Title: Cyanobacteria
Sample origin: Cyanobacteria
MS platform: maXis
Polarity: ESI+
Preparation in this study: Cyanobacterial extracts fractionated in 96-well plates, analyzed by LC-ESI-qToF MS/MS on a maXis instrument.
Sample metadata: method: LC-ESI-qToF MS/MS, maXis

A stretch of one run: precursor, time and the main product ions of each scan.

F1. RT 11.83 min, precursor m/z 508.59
56.44:2 116.04:3 116.56:2 119.77:3 158.97:3 183.57:3 226.95:4 228.18:2 235.12:3 238.95:3 256.26:15 257.27:4 265.79:2 283.99:2 284.29:8 286.30:2 298.32:2 313.18:3 326.33:2 339.35:3 346.98:2 357.15:2 365.18:3 371.16:4 372.16:4 439.15:2 444.29:2 488.56:3 492.51:2 505.37:2 505.52:4 506.51:3 506.56:2 508.34:4 508.44:4 508.54:100

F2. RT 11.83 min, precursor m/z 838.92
116.72:7 149.53:5 158.96:15 226.95:100 228.95:5 244.59:5 268.96:9 280.61:6 294.94:13 345.49:5 362.93:20 420.95:6 426.14:6 430.91:21 431.92:6 490.88:5 494.56:5 498.90:16 499.92:5 566.89:54 567.26:5 567.90:9 584.40:6 634.87:11 636.90:8 702.86:36 703.87:6 704.87:8 705.87:5 706.65:6 726.32:5 770.85:13 835.54:5 835.65:7 837.07:7 838.55:7

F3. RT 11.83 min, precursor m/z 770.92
87.06:7 158.96:35 159.02:5 195.10:5 200.95:10 209.75:6 226.95:100 244.99:5 259.06:6 259.09:6 265.07:6 295.95:5 301.18:5 326.02:6 352.90:5 362.92:33 363.94:5 380.19:6 430.91:40 473.07:7 474.11:6 474.90:6 480.51:5 498.90:27 499.90:9 511.12:5 520.58:5 522.60:6 565.16:6 566.89:43 630.93:5 634.87:29 683.67:6 692.78:5 702.87:10 705.49:7

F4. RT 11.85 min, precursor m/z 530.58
96.37:2 123.94:2 136.11:2 146.97:2 158.96:3 200.95:1 204.62:2 226.95:21 227.95:2 292.93:2 294.93:2 308.29:2 325.02:1 326.88:1 327.90:2 357.68:1 362.93:3 366.12:2 381.68:2 430.92:5 432.92:2 433.77:2 488.47:1 490.88:2 497.32:2 498.91:2 510.64:2 521.35:2 522.35:2 527.64:2 528.48:2 528.55:3 530.32:2 530.37:2 530.53:100

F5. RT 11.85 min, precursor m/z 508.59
71.54:2 153.12:2 181.86:2 200.95:2 233.99:2 238.19:2 242.28:2 256.26:17 256.29:3 257.26:3 258.28:2 273.15:2 284.29:5 285.30:2 312.33:2 320.73:2 326.34:4 327.34:2 330.34:2 340.10:2 340.35:2 354.37:2 371.16:3 373.21:2 400.87:2 428.83:2 453.42:2 464.27:2 490.60:2 505.31:4 506.34:2 506.44:2 506.53:3 506.56:2 508.25:2 508.54:100

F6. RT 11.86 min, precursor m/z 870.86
158.96:24 161.02:11 216.93:8 226.95:100 227.96:9 243.94:8 261.21:10 328.89:10 342.85:8 362.93:26 406.90:9 430.92:18 431.24:9 432.94:12 498.91:13 522.59:8 533.25:8 558.92:9 566.90:33 567.00:9 603.78:9 634.88:13 701.47:9 702.86:14 718.79:9 734.65:8 737.64:8 739.13:9 745.29:11 765.58:10 770.84:12 798.66:9 865.82:9 867.60:11 868.56:20 868.60:11

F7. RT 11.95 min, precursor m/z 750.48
136.01:4 158.97:7 226.95:6 241.19:4 243.96:4 341.22:3 362.93:6 362.98:4 402.52:3 407.32:4 439.26:3 498.99:3 535.32:4 566.88:4 567.34:4 585.84:3 621.24:3 632.44:3 685.44:6 685.50:4 693.35:7 696.36:5 706.95:4 709.38:100 709.46:5 710.38:17 711.38:61 712.38:14 713.38:4 746.84:11 747.46:3 747.85:10 748.52:3 750.40:4 750.51:4 750.64:4

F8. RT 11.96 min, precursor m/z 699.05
158.96:33 173.01:7 192.16:5 224.40:4 226.95:100 226.99:7 227.95:6 228.95:7 266.27:5 289.23:5 294.94:5 295.94:5 311.30:9 312.30:6 321.85:5 361.14:5 362.93:17 430.91:44 446.29:5 484.92:5 498.02:5 498.90:24 499.93:5 566.89:36 567.90:8 571.51:6 630.15:5 634.88:10 669.46:6 692.84:8 693.66:5 695.43:6 696.65:9 697.05:5 698.99:17 699.36:9

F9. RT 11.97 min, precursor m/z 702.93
63.48:6 80.23:5 112.24:5 138.10:6 138.71:7 147.12:6 158.96:44 226.95:89 263.16:6 265.96:6 292.02:7 316.19:5 319.22:6 325.59:6 345.18:6 362.93:40 395.88:5 430.45:6 430.91:100 431.92:11 466.53:10 495.26:20 498.90:14 524.48:5 533.46:6 551.32:5 566.89:44 663.46:7 663.58:8 669.97:6 698.98:15 699.49:11 699.75:6 700.59:5 701.40:13 702.86:9

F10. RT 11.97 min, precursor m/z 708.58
147.11:5 160.00:5 226.95:15 243.94:6 268.43:5 290.11:5 304.12:5 308.76:6 320.52:5 339.16:5 373.20:5 383.13:5 400.84:7 437.15:5 439.20:32 440.20:9 441.22:5 466.53:16 479.53:5 495.26:100 496.27:13 497.28:12 551.32:60 552.33:21 553.33:14 566.91:5 607.38:12 608.39:14 609.38:7 627.43:6 663.35:5 663.45:85 664.46:22 665.46:10 705.46:6 708.51:64

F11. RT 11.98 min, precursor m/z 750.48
198.09:5 219.63:9 226.95:15 265.20:5 362.93:16 369.20:5 371.21:5 429.13:7 432.91:6 448.85:5 472.84:6 522.23:5 545.89:5 548.84:5 571.87:5 603.48:6 643.91:5 675.09:5 685.44:57 686.43:6 687.44:8 692.85:5 693.35:9 695.37:5 709.13:6 709.38:100 710.38:50 711.38:47 711.85:6 712.38:16 746.68:6 746.83:25 747.84:26 747.92:5 748.85:7 750.40:15

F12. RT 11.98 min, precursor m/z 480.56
116.05:7 116.10:6 125.23:5 163.12:7 210.22:7 214.67:7 226.95:5 228.27:7 229.24:6 243.30:7 256.26:21 257.27:8 280.30:5 284.29:5 303.24:5 340.14:5 371.14:5 375.23:5 401.30:6 441.29:6 477.32:5 478.29:6 478.50:4 480.51:100

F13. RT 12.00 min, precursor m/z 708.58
157.79:3 158.96:6 226.95:3 233.07:3 287.20:3 308.07:3 327.08:4 336.93:4 339.18:3 352.90:3 365.70:3 379.93:3 383.14:7 439.13:3 439.20:14 440.20:12 492.72:3 495.27:100 496.27:37 497.27:11 551.33:42 551.40:3 552.33:26 553.34:6 607.39:17 608.39:11 609.40:5 663.45:68 664.23:3 664.46:32 665.46:11 670.60:3 687.46:3 705.47:4 708.19:3 708.51:85

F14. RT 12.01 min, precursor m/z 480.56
139.11:4 213.11:5 228.23:4 228.27:3 229.24:4 256.26:15 257.26:4 271.32:4 341.09:4 368.15:3 373.47:5 411.14:3 413.22:4 422.69:4 425.55:4 467.34:5 477.72:2 478.29:3 478.54:3 480.43:3 480.51:100

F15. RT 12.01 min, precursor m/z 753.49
120.09:4 146.11:4 158.96:4 167.03:4 226.95:9 232.15:4 237.07:4 308.30:5 312.16:4 362.93:4 390.26:5 467.55:4 507.19:4 566.91:4 634.89:8 655.31:4 685.44:100 686.44:52 686.95:4 687.44:16 688.45:11 693.35:5 696.34:6 704.47:4 709.38:32 709.46:4 709.93:5 710.38:23 711.38:25 712.38:20 713.39:9 714.43:4 749.49:6 751.52:5 753.41:15 753.50:5

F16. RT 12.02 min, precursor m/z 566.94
83.10:7 127.40:4 138.68:6 155.02:5 158.96:34 159.96:4 202.10:6 226.95:100 227.95:7 233.10:5 260.02:4 260.61:7 271.90:4 283.19:5 284.29:5 286.20:4 294.94:36 294.99:5 298.35:5 332.84:5 362.93:89 363.93:11 364.94:5 401.08:5 430.92:55 431.92:7 478.54:4 498.90:11 500.91:4 532.84:4 563.38:5 563.90:4 564.60:13 566.63:13 567.06:4 567.33:5

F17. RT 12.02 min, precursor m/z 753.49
94.06:4 130.00:4 158.96:8 219.07:4 221.68:4 226.95:18 227.98:4 251.15:4 268.99:4 362.91:4 379.91:3 446.90:4 454.57:4 482.24:6 495.30:4 551.34:3 563.08:3 577.30:4 620.52:3 670.00:5 670.58:3 685.23:4 685.44:100 686.44:65 686.56:3 686.96:3 687.44:11 709.02:4 709.38:33 709.50:4 710.39:20 711.38:20 712.39:16 713.38:5 751.06:3 753.42:15

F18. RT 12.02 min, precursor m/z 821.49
94.46:6 125.08:5 147.51:5 155.16:6 157.09:13 158.17:5 158.96:7 160.11:6 161.01:5 161.10:6 162.13:5 163.02:5 174.94:5 189.31:6 200.96:5 226.95:18 227.96:6 237.23:6 280.20:5 284.82:6 294.96:6 309.28:5 315.38:6 343.23:5 362.92:16 447.91:9 456.84:6 541.92:5 634.88:6 663.45:6 677.41:6 685.44:100 686.44:54 687.45:15 690.65:6 751.51:6

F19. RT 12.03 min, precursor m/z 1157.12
103.88:6 158.96:7 159.19:7 160.97:7 226.95:48 228.97:7 272.00:6 292.98:8 323.14:7 325.55:7 343.22:6 362.93:18 362.96:6 404.96:7 412.90:6 430.92:8 472.90:7 474.94:11 481.52:6 493.56:6 494.57:100 494.67:6 495.57:36 496.58:11 498.90:24 507.14:7 634.86:6 647.86:7 685.44:9 816.68:7 823.69:8 834.52:6 839.85:7 1022.68:6 1126.74:8 1156.99:12

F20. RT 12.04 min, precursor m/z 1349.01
155.79:3 158.96:3 226.95:10 227.96:3 350.31:3 362.94:3 407.16:3 430.91:4 566.89:4 670.24:3 674.89:3 678.15:3 678.51:3 685.44:100 686.44:67 686.53:5 686.59:3 687.44:24 702.86:4 704.46:3 726.47:3 744.66:3 772.88:3 838.82:7 847.63:3 903.28:3 949.31:3 960.71:3 1017.29:3 1017.82:4 1020.36:3 1020.76:3 1072.26:3 1344.77:3 1348.69:3 1348.88:22

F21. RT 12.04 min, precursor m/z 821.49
87.35:6 108.63:5 120.10:5 128.92:5 157.08:6 158.15:5 158.96:10 160.07:10 160.66:6 161.11:13 162.13:6 163.12:5 184.89:5 198.97:5 200.95:6 218.93:5 226.95:15 242.95:6 314.07:5 401.95:5 430.91:15 447.89:5 488.82:5 498.90:9 545.45:5 566.90:5 573.46:8 685.44:100 685.60:5 686.44:42 687.43:16 726.48:9 753.43:5 819.43:5 821.57:6 821.64:5

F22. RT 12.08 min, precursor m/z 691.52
216.92:8 217.93:7 219.09:7 226.95:18 286.95:9 294.94:8 296.30:8 330.89:8 357.14:8 362.68:12 363.19:9 363.92:8 365.05:10 366.91:7 467.55:9 488.87:8 505.39:8 543.45:9 593.34:8 623.39:7 624.89:8 634.90:10 649.72:8 663.58:7 672.63:7 673.02:7 686.44:9 687.44:100 687.57:8 688.45:77 689.45:18 689.53:9 689.65:9 691.46:25 691.62:7 691.74:8

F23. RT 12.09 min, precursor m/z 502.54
158.96:2 159.96:1 160.96:1 160.98:2 184.89:1 185.89:1 226.95:18 227.96:2 228.95:1 230.93:2 250.88:1 296.98:1 300.96:2 301.03:1 320.87:1 336.74:2 362.92:2 364.91:1 367.19:1 371.17:2 374.41:1 387.03:1 388.84:1 431.54:2 436.98:1 437.25:1 440.97:1 455.42:1 495.95:2 499.36:4 499.80:1 500.52:6 501.00:1 502.27:1 502.37:2 502.50:100

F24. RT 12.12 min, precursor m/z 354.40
73.23:8 100.07:8 101.51:7 102.09:8 159.97:8 177.05:6 223.53:6 264.05:6 284.29:7 286.11:6 300.34:7 337.36:6 352.22:8 354.24:6 354.28:8 354.37:100 354.44:8

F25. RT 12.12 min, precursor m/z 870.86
47.75:6 51.72:6 70.17:7 137.11:6 158.96:31 189.15:5 200.96:6 213.94:6 226.95:100 243.94:6 284.88:6 294.94:10 309.28:6 333.15:6 362.92:8 394.39:6 418.88:6 427.31:6 430.91:23 431.91:12 438.19:6 498.91:18 530.90:6 566.89:19 568.88:6 667.55:6 693.71:5 702.86:11 770.86:7 812.36:7 835.51:6 838.84:7 867.58:7 868.08:6 868.64:8 870.69:6

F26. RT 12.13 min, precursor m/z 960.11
90.14:7 90.97:7 158.96:23 224.46:6 226.95:24 283.59:7 294.94:6 297.24:7 300.87:6 325.24:8 352.90:17 353.09:7 362.92:19 379.91:6 415.50:7 452.53:9 467.37:7 475.32:8 478.50:6 480.51:100 481.47:8 481.52:34 484.70:6 485.05:6 540.83:9 545.12:7 573.15:6 597.34:9 624.84:8 634.88:7 666.83:6 682.33:7 760.84:11 771.87:6 942.54:8 956.56:8

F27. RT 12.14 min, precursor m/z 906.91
73.43:8 137.97:6 158.96:11 226.95:100 227.06:7 227.95:10 228.96:7 294.94:7 295.91:6 362.92:45 363.93:6 371.18:7 372.16:6 410.89:7 420.30:7 430.91:12 472.93:6 477.23:6 498.90:13 520.24:6 525.43:6 566.89:30 567.89:9 596.47:6 604.98:7 624.27:6 632.90:8 634.88:47 695.32:6 702.86:19 703.86:10 770.84:39 784.62:6 838.84:9 904.56:28 906.84:9

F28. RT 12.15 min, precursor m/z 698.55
98.30:7 146.12:7 158.75:8 158.96:28 226.95:100 227.00:8 228.96:6 252.88:6 268.31:6 291.21:8 294.94:10 295.01:6 358.14:7 362.93:11 430.92:60 464.77:8 490.87:8 493.11:6 498.90:13 553.33:7 558.54:6 566.58:10 566.89:26 567.90:8 606.88:7 630.57:7 634.87:26 635.18:7 653.88:8 667.42:6 669.49:7 695.99:7 696.45:9 696.64:8 698.48:29 698.59:6

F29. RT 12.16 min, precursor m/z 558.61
135.03:7 149.29:6 158.96:6 218.92:6 221.13:7 226.95:5 236.16:5 242.92:7 279.28:6 284.94:5 294.94:7 352.90:8 353.08:7 357.15:5 362.92:4 373.16:6 389.25:6 420.89:7 430.91:7 444.86:6 488.32:7 490.42:6 510.55:7 531.49:6 537.50:8 555.85:7 556.47:4 556.54:6 556.83:9 557.09:14 558.35:6 558.39:6 558.47:7 558.56:100

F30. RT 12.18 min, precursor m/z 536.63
76.30:2 102.09:2 158.96:3 159.97:2 197.12:2 221.24:3 226.95:3 282.28:2 282.31:2 284.29:8 285.30:3 288.30:2 300.61:2 322.27:2 336.92:3 354.37:3 355.28:2 368.38:3 391.31:2 396.48:2 457.48:2 483.52:2 498.92:2 503.12:4 503.77:2 504.11:3 507.30:2 533.31:2 533.34:2 533.57:3 534.33:2 534.57:4 535.02:2 536.30:3 536.41:3 536.58:100

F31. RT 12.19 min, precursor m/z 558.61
90.98:9 135.42:7 158.97:9 188.14:6 215.00:10 218.93:6 226.96:13 243.94:12 284.27:7 284.91:15 284.97:7 302.17:6 328.85:8 339.95:6 355.07:6 357.91:8 420.88:9 421.90:7 422.89:10 427.16:7 480.51:12 481.50:7 516.52:7 517.51:7 526.31:7 555.55:7 555.85:8 556.33:10 556.48:6 556.54:8 556.59:6 557.10:10 558.35:7 558.39:14 558.44:6 558.56:100

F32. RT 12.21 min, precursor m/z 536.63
107.77:3 160.97:3 167.62:3 226.95:4 228.24:4 254.28:4 255.29:3 265.96:3 270.10:3 282.32:3 284.29:9 285.30:3 301.18:3 316.80:3 324.11:3 326.35:3 326.97:3 330.98:3 357.26:3 362.93:3 363.93:3 381.13:3 441.33:3 471.81:3 473.71:3 482.53:3 492.59:3 494.54:3 494.59:3 496.31:3 533.33:3 533.57:3 533.85:3 534.56:4 536.26:3 536.58:100

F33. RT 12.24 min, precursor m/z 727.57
117.09:2 158.96:4 226.95:8 263.16:2 277.18:2 345.20:2 430.91:4 432.14:2 466.82:2 517.50:2 521.90:3 522.61:2 523.63:3 554.43:2 572.45:2 593.83:2 660.60:2 685.43:100 685.55:5 686.04:2 686.44:58 686.53:3 687.44:10 688.44:3 702.86:3 724.41:2 725.45:2 725.66:2 725.72:2 727.37:2 727.50:16 727.65:3 727.79:2

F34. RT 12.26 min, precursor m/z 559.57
158.96:4 216.92:4 217.12:4 218.92:5 226.95:11 238.25:4 284.92:5 286.90:4 329.01:4 330.85:5 352.90:5 354.90:7 357.14:5 362.92:5 378.22:4 420.89:4 423.13:4 424.42:4 472.41:4 490.88:4 493.33:5 507.11:4 516.52:7 529.31:7 556.67:4 556.85:5 557.10:4 557.20:4 559.24:4 559.39:10 559.52:100 559.78:4

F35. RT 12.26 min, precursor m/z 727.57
158.97:4 187.08:2 226.95:11 321.88:3 331.18:3 341.37:2 352.91:3 442.12:2 518.87:3 557.05:2 592.68:2 657.94:3 682.70:2 685.27:2 685.43:100 686.44:56 687.44:13 688.45:2 703.42:3 704.45:3 723.65:3 724.51:2 725.17:3 725.45:2 727.49:14 727.93:4

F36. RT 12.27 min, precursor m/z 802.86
136.11:8 137.10:9 146.12:7 158.96:19 172.49:11 216.94:8 226.91:8 226.95:100 268.96:9 269.13:7 294.27:8 362.93:47 363.94:9 390.97:8 396.14:9 411.12:8 413.85:8 430.91:40 447.91:10 492.54:8 498.90:37 499.93:10 545.46:8 549.49:9 551.47:12 566.89:29 634.95:10 668.27:8 702.87:15 733.54:8 770.86:8 770.91:9 796.81:11 800.70:8 802.63:12 802.70:8

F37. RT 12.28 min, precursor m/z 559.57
158.96:5 162.99:3 210.14:3 216.93:3 218.92:4 226.95:9 279.93:3 284.91:4 286.91:3 344.14:4 352.90:5 357.88:3 362.92:4 368.84:3 423.41:3 424.62:4 466.31:3 470.86:4 486.59:3 493.74:3 513.39:3 521.58:4 524.37:3 553.72:3 556.31:3 556.56:2 557.09:3 557.57:5 559.38:10 559.52:100 559.56:28

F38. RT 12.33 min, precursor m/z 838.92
91.05:4 146.12:4 158.96:10 159.96:4 190.92:4 222.06:4 226.95:100 227.23:4 227.95:11 228.95:7 232.74:4 275.08:4 294.94:8 319.23:4 362.92:17 430.91:15 430.98:4 431.91:5 498.90:14 532.43:4 566.89:24 567.88:6 569.91:4 592.87:4 609.49:4 634.87:15 641.12:4 701.06:4 702.86:22 703.87:6 704.86:5 741.85:4 756.53:4 770.86:6 838.55:5 838.85:5

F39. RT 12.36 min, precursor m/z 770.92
72.38:4 77.48:4 90.97:5 115.69:5 135.05:5 158.96:31 159.97:5 218.91:5 226.95:100 227.96:9 228.95:7 237.98:6 288.28:5 294.94:13 362.92:22 430.91:42 431.91:4 432.92:5 433.71:5 436.90:5 498.90:50 566.89:29 590.37:5 634.88:14 636.88:6 641.15:5 664.44:5 702.87:16 703.00:5 707.61:5 728.47:4 753.85:5 762.41:5 767.56:4 768.47:6 768.55:5

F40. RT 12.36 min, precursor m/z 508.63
158.97:10 226.26:7 228.23:6 242.29:8 254.29:16 257.26:15 259.73:8 270.32:7 284.30:9 298.30:7 363.95:6 371.16:12 371.21:8 372.18:6 439.16:5 441.30:7 453.78:9 464.52:8 465.28:7 465.36:7 474.30:14 493.56:8 503.83:7 505.52:13 505.56:6 506.33:7 506.53:6 508.49:5 508.58:100
